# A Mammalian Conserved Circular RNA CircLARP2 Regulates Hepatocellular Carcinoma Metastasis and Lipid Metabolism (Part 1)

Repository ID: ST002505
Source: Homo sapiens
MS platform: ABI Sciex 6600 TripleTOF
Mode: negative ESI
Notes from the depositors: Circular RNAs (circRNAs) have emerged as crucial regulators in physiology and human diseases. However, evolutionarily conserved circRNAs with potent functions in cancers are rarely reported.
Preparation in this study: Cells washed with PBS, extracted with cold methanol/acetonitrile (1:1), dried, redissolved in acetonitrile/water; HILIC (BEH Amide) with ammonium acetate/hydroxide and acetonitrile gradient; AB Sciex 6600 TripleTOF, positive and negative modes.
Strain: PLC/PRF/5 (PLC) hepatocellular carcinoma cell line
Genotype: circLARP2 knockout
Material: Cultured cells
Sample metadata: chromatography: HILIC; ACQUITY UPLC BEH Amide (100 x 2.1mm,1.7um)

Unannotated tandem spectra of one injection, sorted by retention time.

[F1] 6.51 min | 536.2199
(109.041, 7)
(118.048, 13)
(119.030, 7)
(154.062, 100)
(329.042, 7)
(351.141, 27)
(359.159, 27)
(492.158, 7)

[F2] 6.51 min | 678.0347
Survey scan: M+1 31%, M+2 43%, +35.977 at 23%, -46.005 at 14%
(78.960, 12)
(96.967, 12)
(111.024, 24)
(134.041, 12)
(211.007, 12)
(254.942, 12)
(287.003, 24)
(305.016, 24)
(328.029, 12)
(366.971, 24)
(499.024, 36)
(634.049, 60)
(634.059, 48)
(634.081, 100)

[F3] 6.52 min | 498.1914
(154.062, 100)
(155.067, 4)
(193.039, 4)
(195.049, 4)
(343.117, 6)
(469.196, 4)

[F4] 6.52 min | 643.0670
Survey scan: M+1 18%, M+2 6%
(111.011, 17)
(154.061, 34)
(319.024, 17)
(337.040, 34)
(370.179, 34)
(399.000, 34)
(400.171, 34)
(400.183, 34)
(520.209, 17)
(520.225, 34)
(523.194, 17)
(531.027, 17)
(531.069, 17)
(643.068, 100)

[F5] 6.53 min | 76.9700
(59.971, 100)

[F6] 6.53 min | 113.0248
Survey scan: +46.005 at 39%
(69.002, 100)
(95.947, 50)

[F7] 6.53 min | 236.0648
(59.016, 11)
(74.022, 11)
(78.962, 21)
(79.957, 11)
(80.038, 21)
(80.913, 11)
(93.046, 43)
(102.057, 43)
(110.070, 21)
(128.034, 21)
(136.051, 21)
(137.033, 21)
(154.062, 100)
(176.054, 32)

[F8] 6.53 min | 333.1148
(78.960, 49)
(93.050, 4)
(96.967, 4)
(109.038, 4)
(139.035, 4)
(152.995, 72)
(154.064, 19)
(155.053, 8)
(156.069, 8)
(171.009, 100)
(176.051, 8)
(188.947, 4)
(213.016, 15)
(315.048, 8)

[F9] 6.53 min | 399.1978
(59.011, 33)
(112.041, 33)
(114.056, 100)
(136.049, 67)
(154.061, 100)
(170.097, 33)
(195.100, 67)
(207.080, 33)
(212.096, 33)
(225.096, 67)
(242.115, 33)
(283.183, 67)
(317.072, 33)
(343.117, 33)

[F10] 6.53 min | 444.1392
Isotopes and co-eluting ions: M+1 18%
(61.988, 100)
(87.007, 25)
(128.026, 25)
(129.020, 25)
(136.041, 25)
(154.064, 75)
(264.041, 25)
(267.070, 25)
(329.165, 75)
(354.220, 25)

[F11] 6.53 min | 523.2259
(154.062, 50)
(154.068, 25)
(182.022, 25)
(201.090, 25)
(214.086, 100)
(258.108, 25)
(302.147, 25)
(329.155, 25)
(414.255, 50)
(422.171, 25)
(435.155, 100)
(435.196, 25)
(479.171, 25)
(479.205, 75)

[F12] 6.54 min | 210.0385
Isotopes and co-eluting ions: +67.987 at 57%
(100.933, 100)
